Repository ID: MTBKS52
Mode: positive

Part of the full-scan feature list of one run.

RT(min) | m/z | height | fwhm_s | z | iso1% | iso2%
12.92 | 165.985 | 2.0e1 | 9 | - | - | -
12.92 | 223.987 | 1.7e1 | 5 | - | - | -
12.92 | 144.986 | 1.2e1 | 5 | - | - | -
12.92 | 102.089 | 7.1e0 | 4 | - | - | -
12.92 | 130.006 | 6.8e0 | 4 | - | - | -
12.94 | 141.961 | 3.8e1 | 7 | - | - | -
12.94 | 182.969 | 3.0e1 | 8 | - | - | -
12.95 | 429.317 | 1.9e1 | 6 | - | - | -
12.95 | 408.362 | 1.4e1 | 8 | - | - | -
12.96 | 385.295 | 2.1e1 | 4 | - | - | -
12.96 | 241.883 | 2.0e1 | 3 | - | - | -
12.96 | 100.960 | 7.1e0 | 7 | - | - | -
12.97 | 366.375 | 1.1e1 | 4 | - | - | -
12.98 | 341.274 | 9.5e0 | 4 | - | - | -
12.99 | 178.994 | 1.0e1 | 9 | - | - | -
12.99 | 407.334 | 8.1e0 | 5 | - | - | -
13.00 | 115.967 | 3.4e1 | 6 | - | - | -
13.00 | 137.962 | 1.6e1 | 6 | - | - | -
13.00 | 140.950 | 7.7e0 | 4 | - | - | -
13.00 | 112.083 | 6.1e0 | 5 | - | - | -
13.01 | 890.541 | 6.0e0 | 6 | - | - | -
13.02 | 113.963 | 2.4e1 | 5 | - | - | -
13.02 | 117.963 | 1.5e1 | 5 | - | - | -
13.02 | 125.967 | 1.1e1 | 6 | - | - | -
13.02 | 364.342 | 9.1e0 | 5 | - | - | -
13.02 | 549.410 | 8.1e0 | 3 | - | - | -
13.02 | 101.010 | 8.0e0 | 4 | - | - | -
13.04 | 114.016 | 7.1e0 | 3 | - | - | -
13.06 | 143.961 | 4.9e1 | 9 | - | - | -
13.06 | 335.261 | 1.8e1 | 7 | - | - | -
13.06 | 241.884 | 1.7e1 | 3 | - | - | -
13.06 | 394.361 | 9.1e0 | 4 | - | - | -
13.06 | 545.378 | 1.8e1 | 6 | - | - | -
13.06 | 223.988 | 1.7e1 | 5 | - | - | -
13.06 | 532.410 | 1.1e1 | 4 | - | - | -
13.06 | 100.956 | 9.6e0 | 5 | - | - | -
13.07 | 140.994 | 2.9e1 | 6 | - | - | -
13.07 | 128.956 | 1.4e1 | 7 | - | - | -
13.08 | 101.072 | 1.9e1 | 4 | - | - | -
13.09 | 130.967 | 8.9e0 | 4 | - | - | -
13.10 | 113.966 | 2.9e1 | 7 | - | - | -
13.10 | 341.255 | 1.1e1 | 4 | - | - | -
13.10 | 711.451 | 1.1e1 | 6 | - | - | -
13.10 | 144.979 | 1.0e1 | 4 | - | - | -
13.10 | 896.509 | 1.0e1 | 4 | - | - | -
13.11 | 182.964 | 3.8e1 | 8 | - | - | -
13.11 | 158.003 | 1.4e1 | 5 | - | - | -
13.12 | 113.018 | 2.9e1 | 7 | - | - | -
13.12 | 125.966 | 1.1e1 | 5 | - | - | -
13.12 | 101.509 | 9.1e0 | 3 | - | - | -
13.13 | 101.008 | 1.3e1 | 3 | - | - | -
13.14 | 509.269 | 9.1e0 | 4 | - | - | -
13.14 | 313.909 | 8.1e0 | 8 | - | - | -
13.15 | 243.885 | 3.1e1 | 5 | - | - | -
13.15 | 282.911 | 7.1e0 | 4 | - | - | -
13.16 | 101.071 | 1.6e1 | 4 | - | - | -
13.16 | 429.316 | 1.3e1 | 4 | - | - | -
13.16 | 167.975 | 6.1e0 | 4 | - | - | -
13.16 | 103.957 | 6.1e0 | 4 | - | - | -
13.17 | 154.967 | 1.5e1 | 5 | - | - | -
13.17 | 157.997 | 1.4e1 | 6 | - | - | -
13.17 | 117.961 | 1.4e1 | 3 | - | - | -
13.17 | 165.988 | 1.5e1 | 6 | - | - | -
13.17 | 245.879 | 1.5e1 | 4 | - | - | -
13.17 | 125.960 | 6.4e0 | 4 | - | - | -
13.18 | 112.113 | 6.1e0 | 6 | - | - | -
13.18 | 138.966 | 6.1e0 | 4 | - | - | -
13.19 | 137.966 | 1.5e1 | 11 | - | - | -
13.20 | 110.018 | 2.9e1 | 29 | - | - | -
13.20 | 100.957 | 6.1e0 | 7 | - | - | -
13.21 | 182.968 | 2.9e1 | 9 | - | - | -
13.21 | 526.422 | 9.1e0 | 4 | - | - | -
13.21 | 153.953 | 7.1e0 | 5 | - | - | -
13.22 | 140.998 | 3.5e1 | 5 | - | - | -
13.23 | 158.961 | 2.4e1 | 4 | - | - | -
13.24 | 112.964 | 8.1e0 | 4 | - | - | -
13.25 | 101.011 | 1.6e1 | 2 | - | - | -
13.25 | 284.914 | 1.5e1 | 5 | - | - | -
13.25 | 256.911 | 9.6e0 | 3 | - | - | -
13.26 | 113.513 | 5.7e0 | 3 | - | - | -
13.28 | 114.016 | 1.1e1 | 7 | - | - | -
13.28 | 113.016 | 3.0e1 | 31 | - | - | -
13.29 | 115.966 | 3.0e1 | 24 | - | - | -
13.31 | 111.980 | 6.1e0 | 8 | - | - | -
13.33 | 243.889 | 2.9e1 | 4 | - | - | -
13.33 | 109.518 | 5.5e0 | 5 | - | - | -
13.34 | 157.999 | 1.0e1 | 4 | - | - | -
13.34 | 143.961 | 4.7e1 | 12 | - | - | -
13.34 | 149.024 | 6.7e0 | 4 | - | - | -
13.35 | 167.991 | 9.1e0 | 3 | - | - | -
13.36 | 337.276 | 4.0e1 | 12 | - | - | -
13.36 | 144.981 | 1.5e1 | 9 | - | - | -
13.37 | 100.958 | 8.1e0 | 4 | - | - | -
13.37 | 394.359 | 6.1e0 | 5 | - | - | -
13.38 | 101.509 | 1.2e1 | 5 | - | - | -
13.39 | 182.966 | 3.5e1 | 13 | - | - | -
13.39 | 113.018 | 2.8e1 | 14 | - | - | -
13.39 | 541.185 | 1.2e1 | 4 | - | - | -
13.39 | 243.892 | 3.9e1 | 10 | - | - | -
13.39 | 165.982 | 1.6e1 | 6 | - | - | -
13.39 | 101.006 | 7.1e0 | 6 | - | - | -
13.41 | 184.989 | 4.9e1 | 6 | - | - | -
13.41 | 101.072 | 1.8e1 | 7 | - | - | -
13.42 | 112.518 | 3.0e1 | 13 | - | - | -
13.42 | 483.274 | 2.8e1 | 5 | - | - | -
13.42 | 113.966 | 2.7e1 | 12 | - | - | -
13.42 | 117.959 | 1.5e1 | 4 | - | - | -
13.42 | 443.317 | 7.1e0 | 4 | - | - | -
13.43 | 541.199 | 1.6e1 | 5 | - | - | -
13.45 | 186.981 | 2.8e1 | 6 | - | - | -
13.45 | 154.964 | 1.9e1 | 5 | - | - | -
13.45 | 447.251 | 5.0e1 | 6 | - | - | -
13.45 | 158.966 | 2.7e1 | 6 | - | - | -
13.45 | 110.016 | 2.2e1 | 3 | - | - | -
13.45 | 639.108 | 1.2e1 | 6 | - | - | -
13.45 | 102.097 | 8.1e0 | 6 | - | - | -
13.46 | 141.001 | 3.4e1 | 4 | - | - | -
13.46 | 290.607 | 1.8e1 | 5 | - | - | -
13.46 | 178.991 | 9.1e0 | 5 | - | - | -
13.47 | 302.974 | 2.3e1 | 4 | - | - | -
13.47 | 241.883 | 2.2e1 | 4 | - | - | -
13.48 | 143.964 | 4.6e1 | 11 | - | - | -
13.48 | 145.949 | 2.4e1 | 4 | - | - | -
13.48 | 142.986 | 1.2e1 | 5 | - | - | -
13.48 | 182.191 | 8.1e0 | 5 | - | - | -
13.49 | 536.174 | 1.1e1 | 7 | - | - | -
13.50 | 125.971 | 1.7e1 | 3 | - | - | -
13.50 | 156.990 | 1.9e1 | 3 | - | - | -
13.51 | 541.190 | 2.4e1 | 6 | - | - | -
13.51 | 114.015 | 6.9e0 | 8 | - | - | -
13.53 | 270.100 | 2.8e1 | 4 | - | - | -
13.53 | 241.892 | 1.6e1 | 6 | - | - | -
13.53 | 137.967 | 1.5e1 | 8 | - | - | -
13.53 | 834.573 | 9.1e0 | 5 | - | - | -
13.54 | 113.966 | 2.3e1 | 6 | - | - | -
13.54 | 300.975 | 1.1e1 | 6 | - | - | -
13.55 | 111.519 | 4.4e1 | 7 | - | - | -
13.55 | 337.274 | 3.6e1 | 4 | - | - | -
13.55 | 115.968 | 3.0e1 | 10 | - | - | -
13.55 | 125.964 | 1.1e1 | 4 | - | - | -
13.56 | 302.981 | 3.4e1 | 6 | - | - | -
13.56 | 182.960 | 2.9e1 | 5 | - | - | -
13.56 | 223.987 | 2.5e1 | 6 | - | - | -
13.56 | 484.287 | 1.0e1 | 3 | - | - | -
13.56 | 491.271 | 1.7e1 | 5 | - | - | -
13.56 | 156.987 | 1.4e1 | 6 | - | - | -
13.56 | 153.960 | 7.1e0 | 5 | - | - | -
13.56 | 158.008 | 6.1e0 | 5 | - | - | -
13.57 | 113.968 | 1.6e1 | 3 | - | - | -
13.57 | 401.314 | 7.3e0 | 5 | - | - | -
13.58 | 145.956 | 2.2e1 | 5 | - | - | -
13.58 | 130.966 | 8.1e0 | 11 | - | - | -
13.59 | 270.097 | 3.5e1 | 7 | 2 | 34 | -
13.59 | 483.268 | 3.2e1 | 3 | - | - | -
13.59 | 291.109 | 7.1e0 | 7 | - | - | -
13.59 | 258.898 | 6.5e0 | 3 | - | - | -
13.61 | 482.412 | 1.5e1 | 4 | - | - | -
13.61 | 965.521 | 1.2e1 | 9 | - | - | -
13.61 | 182.194 | 1.1e1 | 5 | - | - | -
13.61 | 496.413 | 7.1e0 | 5 | - | - | -
13.61 | 111.975 | 5.9e0 | 4 | - | - | -
13.62 | 537.196 | 2.0e1 | 3 | - | - | -
13.62 | 158.964 | 2.0e1 | 5 | - | - | -
13.62 | 509.290 | 1.0e1 | 5 | - | - | -
13.62 | 101.507 | 9.1e0 | 13 | - | - | -
13.62 | 417.235 | 7.1e0 | 4 | - | - | -
13.63 | 271.099 | 2.1e1 | 4 | - | - | -
13.63 | 144.983 | 1.4e1 | 4 | - | - | -
13.63 | 114.016 | 1.1e1 | 5 | - | - | -
13.64 | 113.014 | 3.6e1 | 4 | - | - | -
13.64 | 576.526 | 1.0e1 | 5 | - | - | -
13.64 | 101.964 | 6.1e0 | 8 | - | - | -
13.65 | 110.017 | 2.8e1 | 17 | - | - | -
13.65 | 579.196 | 6.1e0 | 4 | - | - | -
13.65 | 472.840 | 5.6e0 | 5 | - | - | -
13.66 | 290.610 | 2.4e1 | 10 | - | - | -
13.67 | 241.884 | 2.1e1 | 3 | - | - | -
13.67 | 100.012 | 2.1e1 | 27 | - | - | -
13.67 | 158.005 | 7.1e0 | 5 | - | - | -
13.68 | 101.072 | 1.9e1 | 9 | - | - | -
13.68 | 138.974 | 1.4e1 | 4 | - | - | -
13.68 | 153.960 | 9.1e0 | 4 | - | - | -
13.69 | 483.275 | 3.4e1 | 4 | - | - | -
13.69 | 417.240 | 1.4e1 | 10 | - | - | -
13.70 | 443.342 | 2.0e1 | 4 | - | - | -
13.71 | 408.371 | 1.1e1 | 3 | - | - | -
13.71 | 178.990 | 9.3e0 | 4 | - | - | -
13.72 | 137.965 | 1.3e1 | 4 | - | - | -
13.72 | 158.960 | 2.2e1 | 6 | - | - | -
13.72 | 101.010 | 1.1e1 | 3 | - | - | -
13.73 | 466.267 | 2.6e1 | 4 | - | - | -
13.73 | 223.992 | 1.9e1 | 6 | - | - | -
13.73 | 304.970 | 1.3e1 | 4 | - | - | -
13.73 | 319.304 | 7.9e0 | 4 | - | - | -
13.74 | 436.373 | 1.0e1 | 4 | - | - | -
13.74 | 906.654 | 5.9e0 | 5 | - | - | -
13.75 | 290.612 | 2.6e1 | 4 | - | - | -
13.75 | 154.971 | 1.1e1 | 5 | - | - | -
13.75 | 490.445 | 5.9e0 | 4 | - | - | -
13.76 | 302.983 | 3.0e1 | 4 | - | - | -
13.76 | 115.965 | 2.9e1 | 6 | - | - | -
13.76 | 543.184 | 8.7e0 | 5 | - | - | -
13.77 | 541.172 | 2.7e1 | 4 | - | - | -
13.77 | 145.954 | 2.2e1 | 10 | - | - | -
13.77 | 746.564 | 1.1e1 | 4 | - | - | -
13.77 | 526.451 | 8.1e0 | 4 | - | - | -
13.78 | 165.990 | 2.0e1 | 12 | - | - | -
13.78 | 182.192 | 8.8e0 | 5 | - | - | -
13.78 | 354.928 | 8.1e0 | 5 | - | - | -
13.78 | 258.900 | 9.1e0 | 5 | - | - | -
13.78 | 879.625 | 6.1e0 | 5 | - | - | -
13.79 | 291.609 | 1.2e1 | 6 | - | - | -
13.79 | 423.375 | 7.1e0 | 7 | - | - | -
13.79 | 101.971 | 5.5e0 | 3 | - | - | -
13.80 | 505.258 | 4.8e1 | 5 | - | - | -
13.80 | 517.367 | 6.1e0 | 5 | - | - | -
13.81 | 113.016 | 3.5e1 | 20 | - | - | -
13.81 | 110.020 | 2.1e1 | 4 | - | - | -
13.81 | 110.520 | 8.1e0 | 2 | - | - | -
13.81 | 183.959 | 6.1e0 | 8 | - | - | -
13.82 | 112.087 | 7.1e0 | 3 | - | - | -
13.83 | 540.195 | 1.6e1 | 7 | - | - | -
13.83 | 290.615 | 1.5e1 | 3 | - | - | -
13.84 | 241.887 | 2.2e1 | 6 | - | - | -
13.84 | 271.093 | 9.0e0 | 3 | - | - | -
13.86 | 158.963 | 2.4e1 | 6 | - | - | -
13.86 | 417.254 | 9.9e0 | 3 | - | - | -
13.88 | 115.967 | 3.1e1 | 13 | - | - | -
13.88 | 790.593 | 1.6e1 | 4 | - | - | -
13.88 | 380.334 | 1.1e1 | 4 | - | - | -
13.88 | 160.978 | 7.1e0 | 9 | - | - | -
13.88 | 246.880 | 6.1e0 | 4 | - | - | -
13.89 | 101.509 | 1.9e1 | 8 | - | - | -
13.89 | 408.365 | 1.6e1 | 5 | - | - | -
13.89 | 101.008 | 7.1e0 | 7 | - | - | -
13.90 | 185.995 | 7.1e0 | 3 | - | - | -
13.91 | 112.517 | 3.6e1 | 40 | - | - | -
13.93 | 608.629 | 7.1e0 | 5 | - | - | -
13.94 | 790.588 | 1.0e1 | 4 | - | - | -
13.94 | 110.018 | 2.3e1 | 6 | - | - | -
13.94 | 114.013 | 1.7e1 | 2 | - | - | -
13.94 | 377.319 | 8.1e0 | 6 | - | - | -
13.95 | 337.281 | 1.6e1 | 3 | - | - | -
13.96 | 113.965 | 1.8e1 | 12 | - | - | -
13.96 | 101.071 | 1.7e1 | 22 | - | - | -
13.96 | 487.343 | 7.7e0 | 5 | - | - | -
13.97 | 340.356 | 2.1e1 | 4 | - | - | -
13.97 | 101.966 | 6.1e0 | 4 | - | - | -
13.98 | 149.023 | 7.1e0 | 11 | - | - | -
13.99 | 223.991 | 2.3e1 | 10 | - | - | -
14.00 | 110.017 | 2.5e1 | 4 | - | - | -
14.00 | 142.991 | 2.3e1 | 7 | - | - | -
14.00 | 165.992 | 1.8e1 | 4 | - | - | -
14.00 | 128.946 | 5.9e0 | 4 | - | - | -
14.00 | 284.915 | 2.1e1 | 5 | - | - | -
14.00 | 114.017 | 9.1e0 | 3 | - | - | -
14.01 | 243.888 | 4.9e1 | 17 | - | - | -
14.01 | 145.955 | 2.8e1 | 7 | - | - | -
14.01 | 158.005 | 7.1e0 | 5 | - | - | -
14.02 | 144.984 | 1.4e1 | 4 | - | - | -
14.02 | 101.010 | 1.3e1 | 9 | - | - | -
14.02 | 138.980 | 1.2e1 | 4 | - | - | -
14.02 | 466.426 | 1.0e1 | 6 | - | - | -
14.02 | 571.467 | 8.1e0 | 6 | - | - | -
14.03 | 256.919 | 1.5e1 | 4 | - | - | -
14.03 | 182.192 | 1.1e1 | 3 | - | - | -
14.03 | 286.902 | 8.0e0 | 5 | - | - | -
14.03 | 161.965 | 7.1e0 | 4 | - | - | -
14.03 | 153.964 | 7.1e0 | 6 | - | - | -
14.04 | 140.999 | 4.9e1 | 9 | - | - | -
14.04 | 185.996 | 8.1e0 | 5 | - | - | -
14.04 | 100.954 | 8.1e0 | 9 | - | - | -
14.04 | 447.244 | 7.1e0 | 4 | - | - | -
14.05 | 245.886 | 2.5e1 | 7 | - | - | -
14.05 | 241.885 | 2.4e1 | 3 | - | - | -
14.05 | 510.448 | 1.2e1 | 3 | - | - | -
14.05 | 224.990 | 7.1e0 | 6 | - | - | -
14.05 | 102.126 | 6.1e0 | 6 | - | - | -
14.06 | 377.323 | 7.1e0 | 4 | - | - | -
14.07 | 142.991 | 2.2e1 | 4 | - | - | -
14.07 | 100.010 | 1.5e1 | 6 | - | - | -
14.08 | 337.278 | 2.1e1 | 4 | - | - | -
14.08 | 746.566 | 1.4e1 | 4 | - | - | -
14.08 | 399.290 | 1.1e1 | 4 | - | - | -
14.08 | 408.369 | 1.1e1 | 4 | - | - | -
14.08 | 524.495 | 6.1e0 | 4 | - | - | -
14.09 | 790.588 | 1.5e1 | 7 | - | - | -
14.09 | 422.385 | 1.1e1 | 4 | - | - | -
14.10 | 466.414 | 1.4e1 | 4 | - | - | -
14.10 | 340.353 | 7.1e0 | 3 | - | - | -
14.10 | 272.888 | 6.1e0 | 7 | - | - | -
14.11 | 110.018 | 1.7e1 | 16 | - | - | -
14.11 | 355.284 | 1.6e1 | 6 | - | - | -
14.12 | 186.982 | 3.9e1 | 4 | - | - | -
14.12 | 140.953 | 1.1e1 | 4 | - | - | -
14.12 | 571.479 | 1.1e1 | 4 | - | - | -
14.12 | 751.495 | 1.0e1 | 5 | - | - | -
14.12 | 526.423 | 9.4e0 | 5 | - | - | -
14.13 | 182.966 | 4.2e1 | 23 | - | - | -
14.13 | 100.013 | 2.2e1 | 13 | - | - | -
14.15 | 141.980 | 4.6e1 | 4 | - | - | -
14.15 | 113.016 | 3.7e1 | 49 | - | - | -
14.15 | 101.507 | 1.7e1 | 8 | - | - | -
14.16 | 186.978 | 3.1e1 | 6 | 1 | 19 | 32
14.16 | 554.454 | 9.1e0 | 5 | - | - | -
14.16 | 774.542 | 7.1e0 | 6 | - | - | -
14.16 | 354.932 | 7.1e0 | 4 | - | - | -
14.16 | 284.907 | 2.1e1 | 3 | - | - | -
14.16 | 751.527 | 9.1e0 | 5 | - | - | -
14.16 | 350.324 | 7.1e0 | 4 | - | - | -
14.17 | 141.986 | 4.5e1 | 9 | - | - | -
14.17 | 223.989 | 1.9e1 | 3 | - | - | -
14.17 | 100.958 | 8.3e0 | 8 | - | - | -
14.18 | 158.957 | 1.4e1 | 4 | - | - | -
14.18 | 536.511 | 8.1e0 | 5 | - | - | -
14.18 | 113.510 | 7.1e0 | 3 | - | - | -
14.19 | 201.972 | 6.1e0 | 5 | - | - | -
14.19 | 608.609 | 6.1e0 | 3 | - | - | -
14.20 | 145.959 | 3.2e1 | 3 | - | - | -
14.20 | 113.961 | 1.5e1 | 7 | - | - | -
14.20 | 137.962 | 9.1e0 | 7 | - | - | -
14.20 | 147.952 | 7.1e0 | 4 | - | - | -
14.21 | 115.967 | 3.0e1 | 14 | - | - | -
14.21 | 443.330 | 1.1e1 | 4 | - | - | -
14.21 | 270.096 | 7.1e0 | 3 | - | - | -
14.21 | 223.995 | 2.1e1 | 4 | - | - | -
14.21 | 165.993 | 1.5e1 | 5 | - | - | -
14.23 | 101.008 | 1.0e1 | 7 | - | - | -
14.23 | 619.427 | 8.1e0 | 5 | - | - | -
14.23 | 178.985 | 7.1e0 | 5 | - | - | -
14.24 | 140.996 | 4.5e1 | 34 | - | - | -
14.24 | 284.916 | 2.3e1 | 5 | - | - | -
14.25 | 711.463 | 4.4e1 | 5 | - | - | -
14.25 | 313.913 | 1.1e1 | 5 | - | - | -
14.25 | 616.422 | 6.1e0 | 4 | - | - | -
14.25 | 110.976 | 6.1e0 | 7 | - | - | -
14.26 | 497.319 | 2.8e1 | 4 | - | - | -
14.26 | 399.324 | 5.8e0 | 5 | - | - | -
14.27 | 447.257 | 4.4e1 | 4 | - | - | -
14.27 | 452.408 | 1.4e1 | 5 | - | - | -
14.27 | 384.695 | 1.3e1 | 5 | - | - | -
14.27 | 158.959 | 1.4e1 | 3 | - | - | -
14.27 | 128.952 | 7.1e0 | 2 | - | - | -
14.28 | 182.963 | 3.6e1 | 6 | - | - | -
14.28 | 271.084 | 1.7e1 | 5 | - | - | -
14.28 | 113.968 | 1.6e1 | 5 | - | - | -
14.28 | 693.449 | 1.0e1 | 7 | - | - | -
14.28 | 457.354 | 8.1e0 | 5 | - | - | -
14.29 | 352.320 | 1.2e1 | 5 | - | - | -
14.30 | 145.953 | 2.7e1 | 6 | - | - | -
14.30 | 578.561 | 9.1e0 | 4 | - | - | -
14.30 | 540.186 | 7.1e0 | 4 | - | - | -
14.31 | 141.984 | 4.7e1 | 16 | - | - | -
14.31 | 711.445 | 1.8e1 | 5 | - | - | -
14.32 | 549.420 | 3.0e1 | 3 | - | - | -
14.32 | 617.419 | 1.6e1 | 3 | - | - | -
14.32 | 504.446 | 6.1e0 | 4 | - | - | -
14.32 | 599.406 | 2.4e1 | 5 | - | - | -
14.32 | 241.881 | 2.0e1 | 5 | - | - | -
14.32 | 113.964 | 1.6e1 | 6 | - | - | -
14.32 | 100.954 | 9.1e0 | 5 | - | - | -
14.32 | 394.315 | 8.1e0 | 4 | - | - | -
14.33 | 633.418 | 2.9e1 | 3 | - | - | -
14.33 | 101.074 | 2.0e1 | 11 | - | - | -
14.33 | 337.276 | 1.7e1 | 5 | - | - | -
14.33 | 101.506 | 1.2e1 | 3 | - | - | -
14.33 | 125.975 | 1.1e1 | 3 | - | - | -
14.33 | 453.775 | 9.1e0 | 5 | - | - | -
14.33 | 102.123 | 7.1e0 | 9 | - | - | -
14.34 | 592.575 | 1.2e1 | 6 | - | - | -
14.34 | 715.198 | 9.1e0 | 4 | - | - | -
14.35 | 156.988 | 1.5e1 | 4 | - | - | -
14.36 | 114.018 | 6.5e0 | 5 | - | - | -
14.37 | 311.264 | 3.6e1 | 5 | - | - | -
14.37 | 149.023 | 1.2e1 | 4 | - | - | -
14.38 | 284.907 | 2.4e1 | 7 | - | - | -
14.38 | 165.988 | 1.8e1 | 8 | - | - | -
14.38 | 506.459 | 1.0e1 | 4 | - | - | -
14.38 | 492.456 | 9.5e0 | 3 | - | - | -
14.38 | 579.579 | 6.1e0 | 6 | - | - | -
14.38 | 110.017 | 2.2e1 | 9 | - | - | -
14.39 | 223.991 | 2.9e1 | 8 | - | - | -
14.39 | 540.178 | 1.5e1 | 7 | - | - | -
14.39 | 114.014 | 9.9e0 | 6 | - | - | -
14.40 | 142.995 | 2.0e1 | 3 | - | - | -
14.40 | 467.441 | 8.1e0 | 5 | - | - | -
14.41 | 466.418 | 2.0e1 | 6 | - | - | -
14.41 | 290.604 | 1.3e1 | 5 | - | - | -
14.41 | 715.185 | 1.1e1 | 5 | - | - | -
14.42 | 182.969 | 3.4e1 | 9 | - | - | -
14.42 | 112.516 | 3.1e1 | 5 | - | - | -
14.42 | 115.963 | 2.4e1 | 7 | - | - | -
14.42 | 286.908 | 1.2e1 | 6 | - | - | -
14.42 | 100.957 | 9.1e0 | 6 | - | - | -
14.42 | 746.541 | 5.4e0 | 5 | - | - | -
14.43 | 685.104 | 5.4e0 | 5 | - | - | -
14.43 | 115.966 | 2.7e1 | 11 | - | - | -
14.43 | 256.911 | 1.7e1 | 6 | - | - | -
14.43 | 443.336 | 1.4e1 | 3 | - | - | -
14.43 | 110.020 | 1.4e1 | 10 | - | - | -
